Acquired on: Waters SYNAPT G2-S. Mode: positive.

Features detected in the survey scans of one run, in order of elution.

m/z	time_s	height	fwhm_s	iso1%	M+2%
727.252	523	2.2e2	16	-	-
154.084	523	2.2e2	34	-	-
474.460	523	2.0e2	20	-	-
832.300	524	3.2e2	7	-	-
316.083	524	2.8e2	10	-	-
459.192	524	2.0e2	8	-	-
658.503	525	2.4e2	12	-	-
217.151	525	2.2e2	27	-	-
170.091	525	1.9e2	9	-	-
170.128	526	3.5e2	44	-	-
705.123	526	2.5e2	20	-	-
133.085	526	1.9e2	13	-	-
217.102	527	3.1e2	21	-	-
815.313	527	2.9e2	7	-	-
268.099	527	2.5e2	13	-	-
836.235	528	5.7e2	10	-	-
258.276	528	4.5e2	23	-	-
516.534	528	3.7e2	20	-	-
236.146	528	3.2e2	8	-	-
304.057	528	2.7e2	10	-	-
376.351	528	2.7e2	45	-	-
210.110	528	2.6e2	20	-	-
261.128	528	2.3e2	9	-	-
166.083	528	2.3e2	10	-	-
432.171	528	2.1e2	15	-	-
254.099	529	6.0e2	9	-	-
111.091	529	3.9e2	17	-	-
689.187	529	2.0e2	14	-	-
112.111	529	2.0e2	18	-	-
333.055	530	2.4e2	10	-	-
280.092	530	2.3e2	15	-	-
837.228	531	3.3e2	23	-	-
171.148	531	2.4e2	7	-	-
472.181	531	2.0e2	14	-	-
149.023	531	2.0e2	17	-	-
423.194	532	6.5e2	17	-	-
354.279	532	2.0e2	23	-	-
542.558	532	1.9e2	30	-	-
289.068	534	2.7e2	38	-	-
213.071	534	2.3e2	11	-	-
140.001	534	2.1e2	6	-	-
186.056	534	2.1e2	32	-	-
816.324	534	2.1e2	37	-	-
527.148	535	3.4e2	10	-	-
418.238	536	2.0e2	21	-	-
182.188	537	4.2e2	25	-	-
506.270	537	2.2e2	24	-	-
386.145	537	2.2e2	6	-	-
641.212	537	2.1e2	12	-	-
226.142	538	2.2e2	36	-	-
488.153	538	1.9e2	15	-	-
256.115	539	2.1e2	21	-	-
156.065	540	3.6e2	8	-	-
170.079	540	2.9e2	6	-	-
144.100	540	2.8e2	13	-	-
309.165	540	2.7e2	7	-	-
316.080	540	2.5e2	6	-	-
449.194	540	2.2e2	11	-	-
172.105	540	2.1e2	5	-	-
537.157	541	2.3e2	34	-	-
325.110	541	2.1e2	13	-	-
209.151	542	3.1e2	33	-	-
613.173	542	2.8e2	11	-	-
283.125	542	2.3e2	14	-	-
811.365	544	3.6e2	16	-	-
224.094	544	2.1e2	15	-	-
158.127	546	2.4e2	5	-	-
204.146	546	2.3e2	3	-	-
613.180	546	2.1e2	14	-	-
239.145	546	2.0e2	8	-	-
116.069	547	2.8e2	11	-	-
288.083	547	2.8e2	7	-	-
620.280	547	2.4e2	32	-	-
127.073	547	1.9e2	25	-	-
252.108	549	2.2e2	22	-	-
414.164	549	2.0e2	7	-	-
471.176	550	5.4e2	17	-	-
204.151	550	3.1e2	14	-	-
386.119	550	2.9e2	10	-	-
242.281	550	2.3e2	10	-	-
643.243	551	4.4e2	15	-	-
269.299	551	3.8e2	18	-	-
779.145	551	2.9e2	8	-	-
730.283	551	2.3e2	9	-	-
376.348	551	2.0e2	8	-	-
446.128	552	3.0e2	14	-	-
528.506	552	2.6e2	8	-	-
196.876	552	2.0e2	7	-	-
815.327	553	3.7e2	5	-	-
326.379	554	2.5e2	9	-	-
799.242	554	2.4e2	15	-	-
472.445	554	2.4e2	13	-	-
474.460	554	2.0e2	19	-	-
299.146	555	5.5e2	21	-	-
152.055	555	5.4e2	6	-	-
240.229	555	4.9e2	9	-	-
155.068	555	3.2e2	9	-	-
236.144	555	2.9e2	11	-	-
154.084	555	2.8e2	16	-	-
209.153	555	2.1e2	6	-	-
152.069	555	1.9e2	21	-	-
638.299	556	4.6e2	6	-	-
612.179	556	4.3e2	6	-	-
309.158	556	2.3e2	6	-	-
174.884	558	3.3e2	6	-	-
277.124	558	2.3e2	27	-	-
259.115	558	1.9e2	8	-	-
206.042	559	5.2e2	6	-	-
173.078	559	2.9e2	8	-	-
432.173	559	2.3e2	9	-	-
252.106	561	5.1e2	4	-	-
194.152	561	4.4e2	11	-	-
283.124	561	4.1e2	8	-	-
168.067	561	4.0e2	5	-	-
182.079	561	4.0e2	6	-	-
227.108	561	3.3e2	22	-	-
112.049	561	3.1e2	6	-	-
196.866	561	2.9e2	9	-	-
313.136	561	2.6e2	7	-	-
149.023	561	2.6e2	9	-	-
255.129	561	2.3e2	9	-	-
431.187	561	1.9e2	9	-	-
446.126	562	3.7e2	6	-	-
422.465	562	2.4e2	13	-	-
389.391	562	2.1e2	18	-	-
212.840	563	2.7e2	18	-	-
359.120	564	4.7e2	9	-	-
376.095	564	2.5e2	14	-	-
288.086	564	2.4e2	11	-	-
551.625	564	2.2e2	15	-	-
423.190	565	2.8e2	11	-	-
363.164	565	2.8e2	7	-	-
386.117	565	2.0e2	5	-	-
130.085	566	5.9e2	16	-	-
815.324	566	4.6e2	7	-	-
536.157	566	4.2e2	33	-	-
168.046	566	4.2e2	22	-	-
265.113	566	3.7e2	8	-	-
423.193	566	3.7e2	22	-	-
234.179	566	2.8e2	12	-	-
186.056	566	2.7e2	16	-	-
730.285	566	2.5e2	17	-	-
535.233	566	2.2e2	11	-	-
470.265	566	2.0e2	9	-	-
386.145	567	2.7e2	17	-	-
281.086	568	4.0e2	12	-	-
534.244	568	2.8e2	20	-	-
402.404	568	2.7e2	19	-	-
149.025	568	2.2e2	9	-	-
831.296	569	4.9e2	14	-	-
638.300	569	3.1e2	16	-	-
810.374	569	2.5e2	7	-	-
816.326	569	2.0e2	8	-	-
359.116	570	2.8e2	10	-	-
310.161	570	2.0e2	14	-	-
643.247	571	4.2e2	20	56	-
402.092	571	3.8e2	16	-	-
299.142	571	3.1e2	13	-	-
538.155	571	2.1e2	50	-	-
294.169	573	3.8e2	10	-	-
213.071	573	3.3e2	17	-	-
288.083	573	2.5e2	8	-	-
230.137	573	2.1e2	20	-	-
304.058	573	2.0e2	16	-	-
659.223	574	6.4e2	11	-	-
471.177	574	6.0e2	14	21	-
729.283	574	3.8e2	11	-	-
815.314	574	3.4e2	14	-	-
231.064	574	3.3e2	8	-	-
612.166	574	3.0e2	9	-	-
186.073	574	2.6e2	17	-	-
779.142	574	2.5e2	8	-	-
746.262	574	2.3e2	9	-	-
831.287	574	2.2e2	7	84	-
309.161	575	3.2e2	12	-	-
341.013	575	2.8e2	17	-	-
281.088	575	2.8e2	7	-	-
536.259	575	2.6e2	6	-	-
217.102	575	2.2e2	35	-	-
612.186	575	1.9e2	5	-	-
705.121	575	1.9e2	11	-	-
557.212	576	6.3e2	19	-	-
810.356	576	3.6e2	19	-	-
310.129	576	2.4e2	4	-	-
620.287	576	2.2e2	16	-	-
811.366	577	3.0e2	8	-	-
154.084	577	2.5e2	10	-	-
337.140	577	2.2e2	10	-	-
574.194	577	2.2e2	10	-	-
308.181	577	2.0e2	28	-	-
506.271	577	1.9e2	27	-	-
392.241	578	3.6e2	5	-	-
614.476	578	2.0e2	31	-	-
148.085	578	1.9e2	5	-	-
612.173	579	6.0e2	72	-	-
206.044	579	4.7e2	8	-	-
212.088	579	2.8e2	9	-	-
763.216	579	2.4e2	7	-	-
180.101	579	2.3e2	12	-	-
174.087	579	1.9e2	23	-	-
